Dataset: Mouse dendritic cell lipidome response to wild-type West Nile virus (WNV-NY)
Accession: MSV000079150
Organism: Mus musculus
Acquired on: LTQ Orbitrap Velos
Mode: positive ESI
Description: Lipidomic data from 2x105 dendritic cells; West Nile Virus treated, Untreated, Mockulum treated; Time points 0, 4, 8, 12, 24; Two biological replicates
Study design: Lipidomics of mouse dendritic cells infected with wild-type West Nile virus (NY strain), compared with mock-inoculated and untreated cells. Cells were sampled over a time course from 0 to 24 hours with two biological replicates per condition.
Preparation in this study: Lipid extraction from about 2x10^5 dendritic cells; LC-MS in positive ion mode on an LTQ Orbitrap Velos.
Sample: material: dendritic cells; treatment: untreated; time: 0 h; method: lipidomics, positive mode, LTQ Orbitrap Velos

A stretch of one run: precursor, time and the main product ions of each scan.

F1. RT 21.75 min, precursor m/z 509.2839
222.9934(755)
279.0612(654)
397.0414(362)
437.4225(103)
449.2157(174)
453.1396(9999)
454.2172(1240)
467.2122(162)
490.2964(128)
491.4669(644)
492.5849(144)
500.7538(131)

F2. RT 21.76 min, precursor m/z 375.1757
263.0493(3999)
319.1122(9999)
375.1754(6772)

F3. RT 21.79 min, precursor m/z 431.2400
91.0549(174)
98.9851(2942)
116.0537(121)
147.1179(497)
149.0378(155)
159.0816(203)
161.0375(414)
208.9548(437)
210.9517(234)
213.1669(137)
215.1447(360)
223.0531(544)
241.0646(138)
243.0206(1380)
263.0486(1540)
271.2083(587)
279.1167(505)
319.0529(398)
319.1119(7047)
335.1792(182)
375.1150(776)
375.1750(9999)
392.3090(276)
393.3138(146)
394.3087(233)
395.3119(146)
413.0805(679)
413.3073(132)

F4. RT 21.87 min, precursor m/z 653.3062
369.1635(224)
525.3100(158)
541.1499(355)
579.2447(1434)
581.2642(2127)
597.2630(9999)
598.2235(608)
635.2864(8070)
636.3676(289)

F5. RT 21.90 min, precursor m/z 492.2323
101.0506(407)
173.0493(439)
219.2684(487)
262.3114(453)
318.8757(568)
351.9276(423)
354.1903(823)
412.4682(419)
447.1732(9999)
492.2349(1288)

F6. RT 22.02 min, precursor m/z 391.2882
113.1475(2224)
148.9423(5268)
167.0457(2103)
195.1664(121)
219.0770(151)
223.0480(453)
235.9460(253)
249.2835(145)
261.2079(1181)
263.0958(338)
279.0919(9999)
297.2173(182)
307.2379(323)
317.1620(301)
319.3209(340)
321.3106(223)
331.2564(335)
334.9845(2091)
345.2749(478)
346.2098(173)
355.3926(395)
356.3635(179)
359.1947(205)
360.7215(133)
363.2410(289)
373.2565(4043)
374.2981(886)
375.3341(231)

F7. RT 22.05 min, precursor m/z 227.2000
89.0549(1256)
111.1412(172)
121.1016(686)
129.0903(236)
133.0346(3530)
139.0394(1009)
143.1229(399)
147.1163(440)
149.0676(189)
155.1061(127)
157.1079(495)
163.1146(258)
165.0365(9242)
171.1373(264)
173.1478(311)
181.1436(208)
183.0786(367)
191.1489(1621)
195.1753(565)
199.1110(117)
209.1160(9999)

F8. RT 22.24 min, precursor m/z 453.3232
223.0788(284)
241.0728(53)
280.2477(51)
363.3297(73)
365.2379(59)
379.3519(77)
381.3407(100)
393.3782(138)
395.3267(59)
396.4323(58)
397.0568(1075)
398.1875(285)
406.7991(80)
411.4044(87)
417.2565(73)
425.3445(131)
434.3422(105)
435.3013(1133)
436.4345(194)
453.3211(9999)

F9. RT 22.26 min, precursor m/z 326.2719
182.0779(114)
183.0972(9999)
183.8793(362)
218.1945(118)
236.1919(357)
239.2395(110)
251.0388(200)
253.2748(213)
254.2450(943)
267.2151(594)
272.2472(114)
285.1951(235)
291.2557(660)
308.2384(2737)
309.2873(2253)

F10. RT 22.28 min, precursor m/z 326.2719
125.1152(110)
165.1572(179)
183.0236(9999)
184.0058(157)
217.0374(106)
218.2632(179)
235.2697(144)
236.2258(285)
239.2228(102)
250.9977(310)
253.2349(290)
254.1991(1100)
267.1954(735)
268.2463(107)
272.3068(108)
281.3214(112)
285.1724(216)
290.3052(176)
291.1740(536)
308.2719(3574)
309.2639(2656)

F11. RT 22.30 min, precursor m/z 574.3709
329.2739(801)
335.2090(774)
346.1636(1623)
347.2147(1043)
369.2173(532)
403.2465(598)
427.2860(525)
431.2748(985)
433.1861(965)
469.4083(740)
473.4059(803)
485.8107(699)
487.2601(9999)
488.0639(672)
511.4333(1839)
514.3671(1291)
516.4834(684)
518.3812(940)
528.6161(1161)
529.3417(5795)
530.2334(757)
539.3944(2023)
542.3767(826)
555.8026(1056)
556.6912(3711)
557.5084(3901)
565.4353(1257)
574.3643(3208)

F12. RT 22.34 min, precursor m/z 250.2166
109.1122(2026)
111.1030(818)
123.1257(850)
135.1798(1071)
138.0359(3305)
149.1642(346)
150.9023(1510)
152.1560(1232)
157.0860(865)
162.1060(3181)
176.1520(1423)
177.1238(1023)
180.0683(1410)
188.9579(295)
190.1932(832)
204.1714(2636)
207.1735(1633)
208.1112(1686)
215.1825(696)
232.2467(9999)
233.1412(5371)

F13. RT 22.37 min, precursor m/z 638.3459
147.1179(707)
148.1211(404)
189.1655(173)
190.1690(146)
209.2553(101)
239.0487(553)
240.0512(278)
260.9945(222)
295.1098(151)
296.1155(169)
337.0262(3208)
338.0298(1681)
393.0895(3537)
394.0930(3156)
428.3659(144)
430.3689(104)
469.1220(596)
470.1245(1151)
525.1843(1864)
526.1879(5947)
581.2478(1568)
582.2511(9999)

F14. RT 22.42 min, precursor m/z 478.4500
176.1208(9208)
198.1754(7126)
198.1838(7045)
220.2351(9999)
375.1581(9172)

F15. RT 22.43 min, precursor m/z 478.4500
250.1746(9999)
251.1640(8573)
252.1753(422)
278.0107(307)
313.1969(143)
319.2150(133)
334.3678(292)
337.3968(157)
338.1930(150)
350.2106(216)
386.3796(140)
392.4812(122)
404.3055(144)
414.4398(195)
415.3836(663)
417.3737(224)
419.3669(320)
432.7329(151)
433.3790(602)
436.2906(129)
446.2872(271)
450.2233(252)
451.3526(148)
457.8356(141)
460.4328(1711)
461.3615(1468)
462.3879(197)
469.9806(356)

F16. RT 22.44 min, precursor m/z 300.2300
111.1003(221)
167.1162(184)
169.2183(175)
182.2142(471)
183.1860(167)
184.2196(347)
199.1517(244)
200.1482(173)
213.1351(169)
225.2093(211)
227.1376(4043)
228.1483(1961)
240.2573(290)
243.2312(559)
245.1441(302)
246.2675(795)
256.2457(163)
257.3105(545)
258.2568(237)
263.2253(664)
264.2534(2290)
265.2467(1163)
268.1978(450)
280.2789(326)
281.2523(6547)
282.2713(9999)
283.1799(3015)
291.7342(160)

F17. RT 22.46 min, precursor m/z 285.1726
121.0149(806)
137.0099(3950)
139.0256(123)
153.0050(9999)
155.0206(1616)
171.0158(7006)
203.0938(776)
219.0889(4016)
221.1048(2123)
237.0997(3525)
285.1727(597)

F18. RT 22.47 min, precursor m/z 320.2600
156.0251(181)
177.1891(185)
183.1471(108)
205.1771(110)
208.1884(148)
222.1822(238)
224.2409(107)
227.1352(121)
229.2057(206)
233.2678(109)
236.1960(418)
247.2423(142)
256.0812(128)
257.2237(428)
263.1259(1950)
264.0051(9999)
275.2278(176)
278.1496(264)
279.1963(111)
282.3330(170)
285.1532(2432)
288.1561(512)
301.2469(104)
302.1656(1237)
303.1180(5178)
303.7234(107)
304.7213(114)
311.7065(279)

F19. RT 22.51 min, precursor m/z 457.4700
134.9854(9999)
223.7525(7365)
334.3462(8676)
401.9647(8967)

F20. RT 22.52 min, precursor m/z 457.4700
228.1763(6274)
229.1789(9999)
230.1676(5937)
230.8136(329)
289.2419(121)
317.1731(164)
342.0948(104)
347.2757(123)
395.2866(118)
397.2434(123)
399.3998(183)
403.2590(110)
411.2893(305)
421.3219(287)
429.2780(161)
439.3884(933)
440.3333(504)

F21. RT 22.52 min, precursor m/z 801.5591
99.0407(235)
166.0475(236)
184.0750(601)
219.1763(8236)
233.0557(246)
292.0305(231)
350.6700(270)
423.2019(297)
437.3810(352)
492.8052(273)
525.2471(2176)
543.2593(9999)
561.2698(4521)
601.5292(254)
618.5561(246)
710.1236(281)
725.0994(288)

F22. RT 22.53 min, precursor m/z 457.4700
228.2114(5209)
229.1862(9999)
230.1973(5288)
230.8957(263)
325.2624(147)
359.3321(145)
386.4697(118)
397.3954(206)
399.2918(208)
401.3169(106)
411.3503(295)
425.2387(175)
439.3262(1172)
440.4520(280)

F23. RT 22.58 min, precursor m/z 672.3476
278.3010(1655)
293.1800(812)
294.1895(1784)
444.2381(2279)
445.2926(6059)
459.2520(861)
465.9795(763)
509.4878(792)
558.6450(1597)
559.3659(1178)
571.7466(979)
577.1068(2829)
600.9012(1050)
614.8087(1095)
616.3365(2649)
623.1063(1395)
625.4569(1078)
626.3985(2147)
627.8463(901)
636.6460(2258)
637.4614(4301)
641.6290(1205)
644.4841(1335)
653.7737(2209)
654.4458(7655)
655.4321(9999)
656.5563(985)
663.2252(1578)

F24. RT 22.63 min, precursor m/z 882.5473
424.4305(962)
461.4527(915)
508.2971(972)
531.3534(1054)
532.3782(1031)
533.4761(991)
547.2393(1022)
584.5704(1256)
585.4201(994)
632.3590(1139)
639.4927(1651)
654.4749(1356)
655.3741(9999)
669.7014(915)
689.6460(1140)
768.4644(989)
780.5302(1505)
784.7006(928)
794.5271(983)
822.5238(919)
826.6066(888)
841.7192(1216)
848.0350(1026)
851.6389(1759)
864.5143(6650)
865.5602(1744)
873.2823(881)
880.5127(1087)

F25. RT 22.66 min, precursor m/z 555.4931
230.1851(663)
243.2185(2160)
261.2446(1726)
278.1910(9999)
318.2883(1098)
328.0622(9823)
328.9964(699)
353.2963(881)
354.3500(641)
414.3340(731)
439.3340(710)
443.2644(534)
448.1199(512)
455.4933(1024)
467.3064(1125)
473.3302(1072)
482.3720(608)
483.3736(977)
493.3772(696)
495.4762(2195)
497.4915(2605)
499.3029(6948)
509.5885(1660)
514.4822(3498)
519.3846(665)
537.3461(4311)
538.4071(6503)
539.2430(1020)

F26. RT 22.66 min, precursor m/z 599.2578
175.0168(328)
181.0275(450)
227.0488(385)
231.0799(262)
239.0485(118)
257.0594(244)
283.1119(1078)
313.1225(5073)
331.1336(178)
369.1857(2098)
487.1320(1592)
543.1957(9999)
599.2585(4333)

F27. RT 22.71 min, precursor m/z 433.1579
154.0874(875)
159.1166(215)
161.1581(152)
171.1330(1767)
187.1561(177)
215.1315(1061)
223.0447(918)
225.0387(1388)
226.0524(816)
227.0158(444)
245.0088(1494)
271.2466(165)
279.1248(3220)
304.3330(160)
321.0406(3574)
323.0742(166)
335.2782(703)
338.2867(374)
376.2744(436)
377.1489(9999)
381.3693(264)
397.3347(163)
398.4022(1800)
399.4017(478)
414.4028(236)
415.4055(1084)
416.3890(5663)
417.0837(337)

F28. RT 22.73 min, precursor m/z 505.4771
228.2624(102)
243.2980(376)
261.2560(418)
278.2491(2785)
297.1586(103)
336.1472(101)
447.1039(147)
448.3085(117)
461.2845(104)
488.3278(9999)
489.5779(185)

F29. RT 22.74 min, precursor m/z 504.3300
108.0450(345)
156.1385(123)
251.1065(606)
252.1098(371)
297.0670(308)
298.0689(209)
319.1109(363)
363.2921(185)
375.1749(8451)
431.2379(9999)
487.3008(5737)

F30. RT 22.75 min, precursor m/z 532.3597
319.1123(341)
375.1755(9355)
431.2384(9999)
487.3013(4426)
532.3567(685)

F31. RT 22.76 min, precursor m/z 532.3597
375.2515(151)
431.2557(2459)
487.2800(9999)
487.9263(445)
515.4089(147)

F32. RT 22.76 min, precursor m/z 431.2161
95.0266(3022)
98.9852(387)
131.0269(152)
140.9877(1258)
143.0868(83)
147.1180(94)
149.0375(435)
161.0739(2181)
161.0976(758)
179.0849(219)
207.0588(171)
215.0848(77)
225.0461(5864)
225.0694(2932)
233.1111(189)
251.1216(185)
257.0599(81)
263.0493(198)
281.1327(593)
289.1736(109)
307.1848(71)
319.1122(601)
337.1956(986)
375.1769(475)
413.0812(98)
431.2152(9999)

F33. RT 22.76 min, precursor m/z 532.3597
375.1881(148)
431.2502(2450)
487.2941(9999)
488.1669(228)
515.3825(168)

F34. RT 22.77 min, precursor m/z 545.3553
107.0087(155)
157.8225(205)
160.1341(151)
173.1546(181)
216.1374(165)
219.1424(173)
233.1707(173)
250.1432(524)
267.1642(328)
268.1672(286)
270.8535(169)
285.1759(1037)
286.1792(648)
288.1552(154)
314.1261(201)
316.1974(9091)
317.1319(615)
317.2007(9999)
318.1368(415)
318.2442(522)
334.2083(2269)
335.2113(2980)
336.1524(201)
346.9561(156)
425.9258(168)
453.2640(177)
477.0416(175)
518.4825(179)

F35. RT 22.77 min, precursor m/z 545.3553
206.0592(242)
248.1114(242)
249.0303(116)
250.1058(158)
266.1793(250)
267.1387(168)
268.1153(104)
314.2432(138)
316.1693(9559)
317.1555(9999)
318.1594(3006)
320.3052(409)
415.2624(266)
471.4782(125)
485.2930(106)
488.3172(241)
489.2010(758)
513.3135(147)
517.3792(147)
527.4592(761)
528.5099(194)

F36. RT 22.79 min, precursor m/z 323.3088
95.0862(648)
100.9596(479)
149.8843(455)
153.9150(431)
161.8288(485)
178.8681(495)
189.0605(527)
213.0642(453)
225.7955(471)
242.1881(458)
279.3223(485)
282.1409(5878)
300.1515(9999)
305.2501(550)
318.1618(1907)

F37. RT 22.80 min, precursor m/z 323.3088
109.1302(125)
129.0125(143)
137.1834(184)
147.0538(130)
151.1655(201)
175.1045(140)
179.1973(174)
189.1018(133)
191.2151(130)
195.0913(182)
197.0558(237)
210.9804(146)
235.2487(228)
239.1471(157)
249.1163(213)
261.3006(143)
263.2410(333)
269.1487(1778)
278.2196(2084)
282.1766(9999)
283.0778(189)
287.2563(533)
291.1757(320)
293.2570(130)
295.2181(320)
300.2020(171)
305.2769(3945)
306.2103(492)

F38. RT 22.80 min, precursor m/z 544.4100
264.1230(102)
267.1655(195)
285.1763(429)
303.1864(54)
313.1231(156)
314.1259(189)
316.1978(5058)
317.1344(447)
334.2084(1285)
335.1418(88)
488.1314(136)
544.4089(9999)

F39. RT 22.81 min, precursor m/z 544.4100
313.2294(160)
314.1419(256)
316.1670(9999)
317.1234(1429)
318.2242(165)
487.2014(186)
488.1631(801)
526.4196(160)
527.4625(165)

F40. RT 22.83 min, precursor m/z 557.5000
177.0984(143)
278.2566(266)
279.2911(176)
280.3386(224)
329.1836(657)
330.2040(694)
334.2116(148)
371.2609(1471)
372.2924(1341)
397.3441(165)
415.3408(1130)
416.3166(9999)
417.4674(233)
419.1945(148)
444.0955(370)
481.3577(195)
485.4891(157)
493.6758(153)
497.3654(314)
500.3958(151)
501.2923(497)
512.4388(192)
522.4119(515)
525.4017(440)
535.2104(211)
539.3831(1463)
540.4669(2153)
549.0097(418)

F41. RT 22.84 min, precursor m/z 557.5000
278.3200(187)
280.2696(171)
329.1885(359)
330.1417(687)
331.2469(231)
334.1453(157)
371.1473(953)
372.2083(1582)
415.2546(917)
416.2788(9999)
417.2576(157)
425.2503(166)
467.3618(174)
469.3391(158)
481.8774(162)
489.0270(163)
494.4439(245)
499.3729(206)
501.3047(474)
502.5943(159)
512.4950(176)
521.4412(163)
522.4517(311)
525.3028(197)
539.3990(1487)
540.3867(2939)
548.8742(307)
551.4686(154)

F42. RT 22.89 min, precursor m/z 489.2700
210.0598(9999)
302.2581(951)
318.3017(251)
375.2992(173)
376.1688(692)
377.1535(1014)
431.2781(2217)
432.3090(2346)
433.2660(7861)
454.3499(106)
457.3547(174)
459.3386(105)
471.3159(946)
472.4174(724)

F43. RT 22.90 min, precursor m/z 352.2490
81.0549(608)
150.0710(390)
164.0500(1229)
165.0610(5683)
166.0860(1006)
192.0710(984)
193.0590(3872)
194.0563(9999)
195.1201(195)
209.1512(139)
210.0352(5112)
211.0088(310)
212.0639(150)
237.8944(378)
239.1006(193)
278.2524(266)
293.2435(139)
296.2217(112)
298.9950(167)
306.1915(7621)
307.2134(178)
311.2710(144)
316.1398(596)
317.2699(288)
333.3749(111)
334.2847(2012)
335.2626(2563)
350.1973(2090)

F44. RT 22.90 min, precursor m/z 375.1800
263.0493(2162)
319.1122(9130)
375.1755(9999)

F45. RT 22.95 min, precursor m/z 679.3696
194.0519(2201)
210.1871(1554)
220.2080(2169)
224.1211(1342)
236.1381(1354)
320.3155(3359)
334.3195(1832)
336.3361(1350)
350.2533(2840)
352.2668(1872)
364.2859(1360)
366.3251(2913)
382.3233(8748)
451.1757(2316)
476.3702(6756)
477.4400(7058)
492.4667(2946)
493.4942(2809)
507.4842(2502)
508.4460(2894)
521.4557(1285)
548.6920(2121)
619.3514(2974)
621.5920(2305)
623.4500(2481)
632.6667(4737)
661.4109(5500)
662.5604(9999)

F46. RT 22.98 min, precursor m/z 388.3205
119.1615(566)
177.1441(554)
201.1129(507)
223.2560(699)
247.9245(482)
257.1715(479)
260.0549(519)
263.1947(544)
268.2616(731)
269.3233(1948)
279.0255(1017)
307.2738(456)
311.2375(1097)
313.1284(597)
314.2108(1354)
325.1735(1559)
326.1223(835)
331.1998(2113)
332.1423(1557)
333.1317(4004)
335.2201(463)
343.3352(2866)
353.3367(2212)
369.3480(904)
370.3527(3623)
371.2968(9999)
372.3672(519)
379.3640(1050)

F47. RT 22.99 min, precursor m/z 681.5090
194.1547(850)
195.0024(1213)
277.2010(752)
278.3024(1460)
282.2244(1472)
284.1345(1051)
294.2431(2008)
296.1666(1120)
320.2127(886)
350.1427(696)
352.2940(1743)
366.3552(1312)
384.3221(1778)
470.2287(682)
487.5710(1208)
491.5771(1361)
493.4016(1036)
505.3895(904)
569.5851(1084)
581.5339(2607)
605.6541(1551)
621.3425(903)
623.4871(1050)
625.3753(2212)
663.3163(9999)
664.7324(682)
666.4107(720)
672.4185(893)

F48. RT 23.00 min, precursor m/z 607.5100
281.1188(497)
294.2750(467)
335.2380(551)
336.2257(749)
337.1623(901)
379.2411(3188)
400.6651(592)
413.3492(1294)
433.4805(469)
463.2344(540)
488.3900(502)
494.3813(595)
495.2263(520)
547.3209(568)
548.4582(509)
549.4883(1018)
551.2894(4707)
552.1370(1147)
553.3627(503)
563.2307(1236)
571.5211(1965)
572.5216(1078)
589.5082(9999)
590.5046(3010)
591.4287(574)
598.1342(614)
599.0104(1216)
607.5119(7348)

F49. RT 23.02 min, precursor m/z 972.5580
210.1195(2853)
250.2205(4789)
303.1887(3600)
313.3774(2770)
322.2646(2835)
352.4354(6922)
463.4540(3425)
531.5323(3289)
593.9705(3636)
609.5770(2103)
614.4561(2996)
627.4673(3441)
643.4469(9999)
678.4901(6113)
695.2639(5827)
719.2986(2730)
722.4739(4519)
735.5763(4539)
744.4017(8237)
745.8149(5102)
793.5696(3508)
863.7263(4572)
872.9747(3287)
940.7924(3153)
948.3680(2755)
954.8237(4376)
956.3931(2594)
961.0941(2520)

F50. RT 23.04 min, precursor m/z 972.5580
352.1161(2956)
463.4490(1519)
464.5576(1626)
472.8966(1720)
507.1674(3244)
531.3761(2952)
560.3857(1527)
571.3010(1594)
643.5302(9999)
682.6160(3012)
693.6348(1407)
745.1215(3798)
745.8909(2735)
775.4114(2428)
797.1118(1778)
811.9690(2976)
860.6438(2554)
887.9031(2564)
896.3977(1713)
912.4198(1757)
913.4769(3404)
927.6729(1762)
929.6470(1513)
936.7716(5169)
937.6166(4555)
954.3600(7497)
955.3866(3385)
966.8505(2317)

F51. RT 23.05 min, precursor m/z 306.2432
110.1337(512)
152.1302(472)
163.1892(597)
164.1201(414)
165.1725(490)
166.2033(745)
170.1885(1193)
187.1534(725)
191.1764(616)
191.9924(427)
208.1922(629)
214.1259(392)
216.1620(530)
221.2719(575)
230.9339(631)
232.2525(653)
246.2232(2679)
248.3106(1154)
250.1060(497)
258.2912(761)
261.3156(697)
262.1502(681)
270.2758(968)
271.2957(452)
274.2027(402)
278.1883(1273)
288.2724(9681)
289.2858(9999)
